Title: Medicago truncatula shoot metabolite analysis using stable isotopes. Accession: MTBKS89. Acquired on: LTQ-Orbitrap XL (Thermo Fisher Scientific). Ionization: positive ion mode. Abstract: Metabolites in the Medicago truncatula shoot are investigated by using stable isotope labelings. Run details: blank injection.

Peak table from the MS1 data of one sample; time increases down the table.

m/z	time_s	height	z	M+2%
125.981	1393	7.8e3	-	-
237.157	1395	3.0e4	-	-
283.115	1395	1.5e4	-	-
577.480	1395	1.2e4	-	-
577.539	1395	1.2e4	-	-
255.159	1395	9.2e3	-	-
102.532	1397	1.4e4	-	-
200.273	1399	1.6e4	-	-
187.094	1399	1.3e4	-	-
577.520	1399	9.0e3	-	-
342.249	1399	8.8e3	-	-
260.143	1401	1.1e4	-	-
266.190	1404	2.4e4	-	-
577.315	1404	1.2e4	-	-
308.237	1404	9.8e3	-	-
577.424	1404	9.3e3	-	-
145.035	1409	1.9e4	-	-
906.260	1409	8.3e3	-	-
141.113	1409	7.8e3	-	-
136.544	1411	1.6e4	-	-
313.162	1411	1.2e4	-	-
287.149	1411	8.9e3	-	-
162.534	1411	8.2e3	-	-
148.052	1413	2.5e4	-	-
174.042	1413	1.3e4	-	-
121.034	1413	1.0e4	-	-
254.070	1413	9.6e3	-	-
195.084	1413	9.5e3	-	-
577.268	1413	7.7e3	-	-
232.170	1416	1.2e4	-	-
173.099	1416	1.1e4	-	-
577.446	1416	9.5e3	-	-
254.100	1418	1.1e4	-	-
187.096	1418	8.8e3	-	-
852.560	1421	1.1e4	-	-
237.149	1421	1.1e4	-	-
195.084	1423	1.0e4	-	-
306.191	1426	1.9e4	-	-
386.275	1426	9.7e3	-	-
577.196	1426	7.9e3	-	-
278.160	1428	3.1e4	-	-
401.262	1428	2.9e4	-	-
171.035	1428	2.1e4	-	-
110.522	1430	9.9e3	-	-
209.117	1430	9.1e3	-	-
280.206	1433	1.7e4	-	-
274.165	1433	1.0e4	-	-
127.075	1433	8.4e3	-	-
187.959	1433	8.0e3	-	-
127.112	1435	7.9e3	-	-
278.190	1437	2.1e4	-	-
262.159	1437	2.0e4	-	-
292.175	1437	1.4e4	-	-
577.228	1437	9.2e3	-	-
272.934	1437	8.1e3	-	-
174.034	1440	1.1e4	-	-
225.030	1442	1.4e4	-	-
294.191	1445	2.2e4	-	-
231.122	1445	1.1e4	-	-
288.920	1445	8.1e3	-	-
577.291	1445	8.1e3	-	-
130.008	1447	2.5e4	-	-
195.092	1447	7.9e3	-	-
258.170	1449	1.1e4	-	-
213.112	1452	2.0e4	-	-
304.206	1452	8.1e3	-	-
265.105	1454	8.6e3	-	-
430.301	1454	8.5e3	-	-
122.964	1454	8.3e3	-	-
201.993	1457	8.4e3	-	-
183.138	1457	8.1e3	-	-
188.627	1459	9.5e3	-	-
188.635	1459	8.1e3	-	-
172.133	1461	2.2e4	-	-
230.140	1461	1.3e4	-	-
268.212	1461	1.0e4	-	-
167.053	1461	9.2e3	-	-
445.288	1463	3.1e4	-	-
256.263	1463	9.1e3	-	-
139.018	1466	1.5e4	-	-
577.202	1466	1.0e4	-	-
190.979	1468	8.5e3	-	-
147.044	1471	2.9e4	-	-
252.054	1471	2.1e4	-	-
120.015	1471	8.4e3	-	-
323.146	1471	8.2e3	-	-
272.201	1471	8.0e3	-	-
171.102	1473	9.9e3	-	-
267.159	1473	8.3e3	-	-
577.491	1473	7.7e3	-	-
249.170	1475	8.7e3	-	-
250.159	1478	2.9e4	-	-
194.118	1478	2.3e4	-	-
289.164	1478	1.0e4	-	-
835.533	1478	8.4e3	-	-
310.162	1478	8.4e3	-	-
428.382	1478	7.7e3	-	-
311.146	1480	1.8e4	-	-
271.153	1480	1.4e4	-	-
188.628	1480	1.0e4	-	-
1321.984	1480	8.5e3	-	-
295.212	1485	1.4e4	-	-
577.181	1485	1.0e4	-	-
255.122	1487	1.0e4	-	-
283.154	1487	8.1e3	-	-
352.233	1490	1.7e4	-	-
312.238	1490	9.1e3	-	-
195.084	1492	7.9e3	-	-
324.202	1495	2.8e4	-	-
317.193	1495	1.8e4	-	-
289.165	1497	1.4e4	-	-
255.122	1500	8.5e3	-	-
336.202	1502	2.0e4	-	-
309.131	1502	1.8e4	-	-
188.622	1502	9.2e3	-	-
577.251	1502	8.7e3	-	-
306.264	1502	8.5e3	-	-
252.175	1504	3.1e4	-	-
511.328	1504	3.0e4	-	-
226.159	1504	1.3e4	-	-
352.197	1507	1.2e4	-	-
300.181	1509	7.8e3	-	-
202.144	1511	3.0e4	-	-
195.083	1511	8.3e3	-	-
169.122	1511	8.1e3	-	-
290.191	1516	1.1e4	-	-
246.128	1516	8.9e3	-	-
157.085	1516	8.2e3	-	-
110.522	1519	9.3e3	-	-
327.272	1519	7.8e3	-	-
266.160	1521	2.2e4	-	-
285.131	1521	1.2e4	-	-
280.175	1521	1.1e4	-	-
195.138	1521	8.7e3	-	-
255.243	1521	8.1e3	-	-
158.096	1521	7.8e3	-	-
1321.985	1521	7.6e3	-	-
187.115	1523	8.5e3	-	-
555.354	1526	1.8e4	-	-
187.959	1526	8.9e3	-	-
293.136	1528	9.2e3	-	-
134.992	1528	7.6e3	-	-
100.521	1530	3.1e4	-	-
577.519	1530	1.1e4	-	-
367.194	1530	1.1e4	-	-
577.269	1530	8.5e3	-	-
139.075	1530	7.7e3	-	-
180.990	1533	8.9e3	-	-
243.121	1535	1.5e4	-	-
271.154	1535	1.1e4	-	-
188.621	1535	1.0e4	-	-
172.978	1535	9.8e3	-	-
238.165	1535	7.7e3	-	-
766.560	1537	1.5e4	-	-
577.370	1537	1.4e4	-	-
188.621	1537	8.9e3	-	-
270.131	1540	2.6e4	-	-
353.214	1542	8.1e3	-	-
340.197	1544	8.9e3	-	-
243.141	1544	8.9e3	-	-
128.951	1544	7.9e3	-	-
599.380	1547	1.5e4	-	-
200.270	1547	1.5e4	-	-
283.225	1547	1.2e4	-	-
385.204	1547	7.9e3	-	-
740.544	1547	7.7e3	-	-
221.138	1549	1.4e4	-	-
338.217	1549	9.0e3	-	-
167.053	1549	8.2e3	-	-
252.046	1552	3.1e4	-	-
306.999	1552	1.6e4	-	-
144.031	1552	9.8e3	-	-
302.020	1552	9.3e3	-	-
213.112	1552	8.2e3	-	-
149.045	1554	2.5e4	-	-
132.523	1554	1.3e4	-	-
444.244	1554	9.9e3	-	-
364.233	1554	8.1e3	-	-
264.175	1556	2.6e4	-	-
313.162	1556	1.5e4	-	-
229.143	1561	1.6e4	-	-
272.149	1561	1.6e4	-	-
260.089	1561	9.1e3	-	-
169.122	1561	8.3e3	-	-
577.045	1561	7.7e3	-	-
577.000	1561	7.7e3	-	-
246.170	1563	2.1e4	-	-
211.133	1563	2.0e4	-	-
171.102	1563	1.7e4	-	-
274.201	1563	1.4e4	-	-
197.154	1563	8.3e3	-	-
200.266	1566	1.2e4	-	-
225.112	1566	8.5e3	-	-
277.105	1566	8.1e3	-	-
218.139	1568	1.2e4	-	-
188.641	1568	7.8e3	-	-
183.102	1570	2.3e4	-	-
201.112	1570	1.5e4	-	-
188.633	1570	8.7e3	-	-
310.253	1570	8.3e3	-	-
